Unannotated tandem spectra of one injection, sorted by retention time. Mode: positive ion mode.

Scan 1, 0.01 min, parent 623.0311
mz: [540.002, 623.028, 477.986, 558.013, 541.009, 413.979, 538.008, 559.030, 393.967, 289.944]
rel_int: [100.0, 82.8, 37.1, 26.3, 22.8, 15.4, 15.4, 15.1, 15.0, 14.3]

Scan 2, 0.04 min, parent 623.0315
mz: [540.006, 623.032, 558.018, 455.985, 393.970, 477.988, 475.996, 413.972, 331.955, 541.010]
rel_int: [100.0, 95.9, 43.7, 33.1, 32.5, 29.2, 18.1, 17.7, 15.8, 15.3]

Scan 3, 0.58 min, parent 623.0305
mz: [540.007, 623.029, 475.995, 558.013, 477.989, 291.941, 541.014, 455.990, 413.974, 415.970]
rel_int: [100.0, 74.2, 26.1, 23.8, 16.3, 15.9, 15.8, 15.1, 13.3, 11.5]

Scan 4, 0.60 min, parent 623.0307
mz: [623.034, 540.005, 393.967, 558.015, 477.985, 331.953, 455.983, 353.961, 475.992, 269.935]
rel_int: [100.0, 69.5, 38.9, 33.5, 27.6, 23.7, 22.5, 18.8, 18.4, 18.0]

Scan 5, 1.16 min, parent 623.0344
mz: [623.034, 540.008, 477.988, 558.018, 393.973, 457.984, 415.973, 559.016, 455.986, 288.930]
rel_int: [100.0, 79.4, 46.0, 41.6, 34.0, 27.5, 25.0, 23.8, 21.5, 20.7]

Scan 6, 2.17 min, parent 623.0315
mz: [540.006, 623.031, 477.989, 558.016, 475.993, 393.974, 395.974, 602.026, 413.986, 329.955]
rel_int: [100.0, 63.7, 43.1, 36.7, 23.4, 18.2, 16.4, 16.4, 14.4, 13.8]

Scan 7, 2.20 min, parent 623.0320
mz: [540.005, 623.032, 477.990, 558.013, 455.988, 475.994, 541.013, 415.973, 331.954, 393.971]
rel_int: [100.0, 98.5, 61.9, 44.4, 40.5, 40.1, 38.0, 35.9, 32.3, 22.9]

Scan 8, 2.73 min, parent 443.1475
mz: [233.067, 234.071, 155.088, 213.128, 95.085, 88.035, 109.101, 112.117, 254.024, 425.122]
rel_int: [100.0, 20.9, 14.0, 13.6, 12.5, 11.9, 11.9, 11.9, 11.9, 11.6]

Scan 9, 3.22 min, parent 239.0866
mz: [180.071, 194.085, 193.077, 179.060, 167.074, 181.064, 185.078, 227.077, 195.093, 108.067]
rel_int: [100.0, 59.3, 39.8, 35.7, 29.7, 25.3, 23.9, 23.9, 22.5, 20.9]

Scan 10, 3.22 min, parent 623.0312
mz: [623.032, 540.002, 558.023, 477.990, 311.955, 331.955, 333.946, 455.994, 127.086, 354.934]
rel_int: [100.0, 96.8, 75.4, 54.0, 28.6, 28.6, 28.3, 24.3, 20.3, 20.3]

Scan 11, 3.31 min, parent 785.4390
mz: [359.154, 328.221, 360.160, 189.087, 342.123, 409.281, 785.448, 312.180, 410.286, 226.124]
rel_int: [100.0, 31.5, 25.3, 18.4, 14.8, 14.0, 13.5, 11.9, 10.5, 10.2]

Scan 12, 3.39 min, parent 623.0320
mz: [623.034, 540.008, 477.993, 455.987, 558.066, 478.991, 558.017, 494.015, 393.973, 171.183]
rel_int: [100.0, 95.2, 33.8, 29.6, 25.6, 23.6, 22.7, 20.0, 16.2, 15.3]

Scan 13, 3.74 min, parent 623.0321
mz: [623.032, 540.005, 475.991, 477.992, 393.971, 558.019, 415.971, 331.951, 457.982, 246.920]
rel_int: [100.0, 85.2, 35.3, 34.0, 30.5, 23.6, 22.1, 21.7, 19.4, 15.0]

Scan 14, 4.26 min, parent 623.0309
mz: [540.002, 623.033, 558.018, 477.988, 475.989, 455.990, 351.959, 541.010, 199.187, 102.091]
rel_int: [100.0, 75.5, 46.5, 33.7, 29.5, 26.6, 19.6, 19.1, 15.2, 14.1]

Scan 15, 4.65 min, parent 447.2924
mz: [447.289, 138.019, 136.046, 226.074, 254.106, 149.017, 441.320, 338.884, 273.165, 229.033]
rel_int: [100.0, 15.5, 14.5, 14.1, 13.7, 13.1, 12.3, 12.1, 11.7, 11.5]

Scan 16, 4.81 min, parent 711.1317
mz: [225.066, 226.067, 207.054, 269.026, 299.036, 263.014, 317.047, 273.057, 281.026, 355.976]
rel_int: [100.0, 29.3, 27.3, 21.9, 19.2, 18.2, 15.3, 14.6, 13.4, 12.2]

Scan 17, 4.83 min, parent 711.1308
mz: [225.067, 207.056, 281.024, 299.039, 384.049, 273.057, 208.060, 226.074, 255.043, 461.095]
rel_int: [100.0, 31.4, 30.4, 26.9, 22.2, 22.0, 19.4, 19.2, 19.0, 18.6]

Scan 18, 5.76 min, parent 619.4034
mz: [540.004, 477.988, 413.979, 416.969, 455.988, 180.976, 558.012, 339.115, 619.411, 395.971]
rel_int: [100.0, 47.6, 41.7, 39.2, 36.6, 35.2, 34.1, 32.2, 26.4, 25.6]

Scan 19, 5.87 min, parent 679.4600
mz: [679.459, 155.043, 178.043, 622.051, 571.126, 522.774, 143.078, 352.962, 486.266, 677.440]
rel_int: [100.0, 13.8, 11.8, 11.6, 11.1, 9.9, 9.2, 9.2, 9.2, 9.1]

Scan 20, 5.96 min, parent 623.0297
mz: [623.031, 540.004, 477.985, 413.973, 331.961, 353.946, 349.952, 621.417, 455.989, 558.018]
rel_int: [100.0, 98.8, 45.2, 34.7, 29.6, 22.7, 20.5, 19.1, 18.8, 17.9]

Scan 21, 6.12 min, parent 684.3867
mz: [270.185, 271.189, 268.169, 437.190, 267.111, 156.938, 151.016, 343.006, 549.151, 273.116]
rel_int: [100.0, 18.2, 16.7, 16.1, 12.0, 8.8, 8.3, 8.3, 8.3, 7.8]

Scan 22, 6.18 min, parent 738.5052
mz: [437.195, 738.497, 438.194, 644.021, 394.682, 440.322, 645.011, 679.534, 373.053, 637.109]
rel_int: [100.0, 62.6, 31.2, 28.7, 16.2, 14.7, 14.0, 14.0, 13.8, 13.8]

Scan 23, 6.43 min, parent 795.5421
mz: [795.543, 142.950, 183.789, 164.949, 292.213, 359.140, 730.604, 117.094, 459.059, 164.929]
rel_int: [100.0, 13.8, 13.3, 12.7, 12.5, 11.5, 11.3, 10.6, 10.4, 10.0]

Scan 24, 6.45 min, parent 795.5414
mz: [795.541, 194.072, 558.723, 171.078, 117.096, 263.824, 642.973, 175.132, 217.149, 291.242]
rel_int: [100.0, 13.9, 13.5, 13.3, 12.2, 12.0, 12.0, 11.6, 11.6, 11.6]

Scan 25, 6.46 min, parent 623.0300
mz: [540.007, 623.034, 477.984, 558.021, 455.989, 475.992, 393.964, 272.934, 253.026, 458.003]
rel_int: [100.0, 91.5, 77.0, 48.8, 31.5, 29.1, 27.6, 21.2, 20.9, 20.6]

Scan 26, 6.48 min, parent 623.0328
mz: [540.007, 623.030, 475.992, 558.017, 477.985, 393.967, 413.977, 415.974, 229.945, 266.988]
rel_int: [100.0, 90.3, 59.2, 57.0, 47.6, 45.9, 44.2, 33.7, 20.6, 18.4]

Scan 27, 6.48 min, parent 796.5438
mz: [796.542, 630.533, 719.535, 601.900, 326.230, 609.022, 162.049, 611.039, 281.227, 477.178]
rel_int: [100.0, 41.4, 37.4, 34.3, 33.8, 33.8, 29.8, 29.8, 29.3, 29.3]

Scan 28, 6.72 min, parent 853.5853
mz: [853.587, 117.092, 222.009, 81.071, 115.077, 760.483, 272.936, 223.047, 421.332, 500.257]
rel_int: [100.0, 15.5, 14.3, 13.5, 11.3, 11.1, 10.9, 10.7, 10.3, 10.3]

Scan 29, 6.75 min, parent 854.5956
mz: [854.585, 120.093, 851.296, 580.849, 316.827, 513.089, 516.486, 836.438, 358.150, 701.089]
rel_int: [100.0, 30.9, 28.6, 27.1, 26.2, 25.7, 25.7, 25.7, 24.8, 24.3]

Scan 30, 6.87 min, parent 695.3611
mz: [525.231, 695.354, 251.053, 526.229, 551.502, 132.984, 379.170, 133.058, 239.235, 435.187]
rel_int: [100.0, 32.1, 23.3, 16.9, 15.6, 13.1, 12.4, 11.6, 11.6, 11.6]

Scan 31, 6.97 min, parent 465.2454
mz: [465.247, 269.208, 111.047, 125.095, 230.160, 143.090, 109.101, 173.024, 107.083, 249.108]
rel_int: [100.0, 10.0, 8.8, 8.5, 8.5, 8.4, 7.6, 7.6, 7.5, 7.4]

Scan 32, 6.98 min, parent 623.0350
mz: [623.035, 540.006, 477.985, 558.012, 455.987, 479.002, 541.010, 415.984, 475.994, 413.974]
rel_int: [100.0, 79.3, 57.5, 55.1, 29.1, 24.1, 24.1, 20.7, 20.7, 20.5]

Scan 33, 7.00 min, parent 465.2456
mz: [465.248, 111.046, 258.038, 249.950, 153.126, 287.115, 411.071, 255.162, 113.058, 212.241]
rel_int: [100.0, 10.6, 7.7, 7.6, 7.1, 6.8, 6.8, 6.5, 6.4, 6.4]

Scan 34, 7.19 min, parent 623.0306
mz: [540.006, 623.032, 477.984, 413.972, 395.962, 393.977, 455.986, 558.019, 415.990, 457.982]
rel_int: [100.0, 87.2, 46.1, 35.6, 23.3, 21.7, 21.2, 20.2, 19.4, 19.1]

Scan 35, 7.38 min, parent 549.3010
mz: [379.169, 380.173, 233.111, 104.992, 215.100, 377.160, 250.255, 379.227, 273.151, 302.140]
rel_int: [100.0, 45.9, 27.9, 18.3, 16.7, 13.2, 12.7, 12.5, 11.6, 11.0]

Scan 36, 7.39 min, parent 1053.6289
mz: [549.301, 550.302, 544.286, 543.295, 527.330, 551.304, 379.168, 546.243, 125.131, 295.109]
rel_int: [100.0, 28.0, 10.9, 8.1, 7.5, 7.3, 6.1, 6.1, 5.4, 5.1]

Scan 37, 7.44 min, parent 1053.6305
mz: [549.300, 550.302, 551.305, 545.298, 379.173, 1009.642, 544.296, 181.155, 430.409, 527.330]
rel_int: [100.0, 29.3, 11.1, 7.8, 7.5, 7.1, 6.8, 6.7, 6.5, 6.4]

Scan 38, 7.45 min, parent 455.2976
mz: [455.300, 267.157, 268.162, 256.011, 211.127, 118.084, 289.072, 174.053, 288.224, 288.190]
rel_int: [100.0, 38.7, 13.3, 12.1, 11.2, 10.8, 10.8, 10.1, 9.9, 8.7]

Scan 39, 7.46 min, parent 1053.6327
mz: [550.309, 549.302, 341.208, 379.165, 673.164, 548.811, 551.318, 455.305, 440.856, 380.175]
rel_int: [100.0, 63.2, 22.2, 15.0, 14.8, 14.5, 13.7, 13.2, 13.0, 12.6]

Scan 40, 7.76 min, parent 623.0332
mz: [540.009, 623.034, 619.428, 379.166, 455.993, 558.017, 621.434, 368.738, 267.953, 331.951]
rel_int: [100.0, 57.3, 46.4, 45.5, 45.2, 38.0, 21.8, 21.5, 20.9, 20.9]

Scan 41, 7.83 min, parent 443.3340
mz: [443.335, 283.259, 164.931, 288.940, 185.171, 333.221, 284.299, 283.308, 340.320, 211.810]
rel_int: [100.0, 28.8, 16.0, 15.0, 14.2, 12.5, 12.3, 12.1, 12.1, 11.7]

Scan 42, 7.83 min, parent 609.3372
mz: [609.339, 379.168, 295.225, 280.165, 310.241, 385.170, 238.153, 263.169, 576.334, 346.157]
rel_int: [100.0, 8.0, 7.6, 7.3, 7.3, 6.8, 6.6, 6.4, 6.4, 6.3]

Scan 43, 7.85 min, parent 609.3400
mz: [609.338, 156.988, 319.223, 155.006, 225.076, 531.391, 413.222, 311.150, 607.326, 520.015]
rel_int: [100.0, 16.0, 16.0, 15.5, 14.2, 14.2, 13.5, 12.6, 12.6, 12.4]

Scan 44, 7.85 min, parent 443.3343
mz: [443.334, 340.315, 341.316, 441.411, 284.262, 107.083, 175.035, 283.266, 267.147, 353.101]
rel_int: [100.0, 21.9, 14.1, 14.0, 12.7, 11.5, 11.0, 10.4, 8.9, 8.2]

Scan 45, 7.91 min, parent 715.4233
mz: [577.517, 715.416, 578.515, 423.302, 575.510, 164.003, 531.269, 282.280, 315.109, 333.109]
rel_int: [100.0, 49.7, 41.5, 35.1, 25.4, 25.1, 24.9, 23.1, 20.5, 20.5]

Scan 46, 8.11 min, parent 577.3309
mz: [379.170, 407.203, 380.180, 519.249, 258.923, 120.972, 361.151, 215.101, 233.115, 575.412]
rel_int: [100.0, 52.8, 17.1, 16.8, 16.4, 15.3, 14.9, 14.6, 13.8, 13.8]

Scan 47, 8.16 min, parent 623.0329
mz: [540.010, 623.036, 264.266, 331.961, 558.018, 292.924, 393.981, 329.134, 477.997, 371.974]
rel_int: [100.0, 78.2, 38.9, 32.7, 31.3, 30.7, 26.1, 25.7, 25.4, 22.4]

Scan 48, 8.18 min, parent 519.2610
mz: [519.259, 462.289, 269.152, 364.170, 279.125, 403.278, 95.087, 289.197, 389.313, 198.083]
rel_int: [100.0, 15.1, 14.7, 14.7, 13.3, 13.3, 13.0, 12.8, 12.8, 12.4]

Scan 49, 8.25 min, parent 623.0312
mz: [623.026, 540.005, 477.987, 455.981, 621.421, 264.266, 457.977, 541.005, 391.982, 327.966]
rel_int: [100.0, 93.8, 57.1, 48.4, 48.0, 36.0, 31.3, 29.1, 25.1, 23.6]

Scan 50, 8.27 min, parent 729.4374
mz: [729.442, 437.326, 315.104, 531.278, 583.377, 184.075, 333.108, 438.325, 239.158, 589.511]
rel_int: [100.0, 26.3, 22.3, 19.5, 16.2, 12.7, 12.1, 11.7, 7.5, 7.2]

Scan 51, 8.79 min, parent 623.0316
mz: [540.001, 623.026, 264.270, 477.987, 558.012, 289.941, 283.265, 588.326, 393.969, 353.962]
rel_int: [100.0, 62.7, 53.7, 40.2, 33.5, 26.6, 23.0, 21.2, 21.0, 18.7]

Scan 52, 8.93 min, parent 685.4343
mz: [685.435, 353.291, 184.075, 168.094, 298.276, 401.157, 601.461, 665.435, 683.223, 387.268]
rel_int: [100.0, 13.8, 11.8, 10.9, 10.6, 10.0, 9.8, 9.7, 9.5, 9.1]

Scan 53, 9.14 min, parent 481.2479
mz: [481.249, 275.080, 425.187, 87.045, 177.016, 212.241, 442.294, 258.159, 366.847, 436.282]
rel_int: [100.0, 21.6, 21.6, 19.6, 19.3, 17.1, 16.3, 15.3, 15.3, 15.3]

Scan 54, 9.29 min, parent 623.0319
mz: [264.271, 623.031, 540.005, 252.269, 415.982, 265.280, 558.016, 541.007, 393.977, 168.005]
rel_int: [100.0, 84.0, 77.2, 33.8, 33.2, 31.0, 26.1, 21.9, 21.3, 21.0]

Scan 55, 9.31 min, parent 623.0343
mz: [264.267, 623.027, 540.004, 477.990, 352.029, 621.415, 265.272, 393.960, 353.949, 558.018]
rel_int: [100.0, 82.4, 55.0, 36.9, 28.4, 25.9, 24.9, 24.1, 23.6, 20.1]

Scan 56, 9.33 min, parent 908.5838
mz: [575.499, 162.076, 576.503, 577.511, 908.576, 242.285, 311.250, 356.069, 334.089, 742.512]
rel_int: [100.0, 70.4, 32.0, 28.3, 28.1, 26.6, 21.5, 21.5, 21.0, 17.6]

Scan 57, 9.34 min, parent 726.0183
mz: [685.435, 686.439, 663.446, 233.173, 215.143, 244.160, 186.122, 722.568, 175.138, 389.289]
rel_int: [100.0, 79.9, 24.0, 22.6, 22.4, 21.6, 18.9, 16.8, 16.6, 13.3]

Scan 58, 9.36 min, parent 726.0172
mz: [685.435, 175.132, 117.090, 686.437, 663.453, 605.543, 233.179, 687.445, 157.102, 215.139]
rel_int: [100.0, 35.7, 26.7, 24.9, 19.3, 17.5, 14.0, 13.5, 11.7, 11.2]

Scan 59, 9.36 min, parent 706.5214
mz: [184.074, 117.091, 563.501, 175.134, 605.551, 233.169, 176.133, 664.455, 606.560, 565.517]
rel_int: [100.0, 44.8, 43.9, 33.2, 31.8, 25.3, 24.7, 23.3, 21.8, 18.6]

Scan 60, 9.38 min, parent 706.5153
mz: [184.073, 563.500, 175.136, 99.079, 233.176, 177.182, 108.083, 663.454, 560.505, 621.273]
rel_int: [100.0, 47.6, 29.4, 17.2, 16.9, 14.0, 13.8, 13.3, 12.9, 12.7]

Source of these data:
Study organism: Homo sapiens
Mass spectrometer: maXis
Preparation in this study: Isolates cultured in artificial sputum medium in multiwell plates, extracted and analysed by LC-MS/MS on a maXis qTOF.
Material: culture
Medium: artificial sputum medium
Study: CF Strains ASM Media
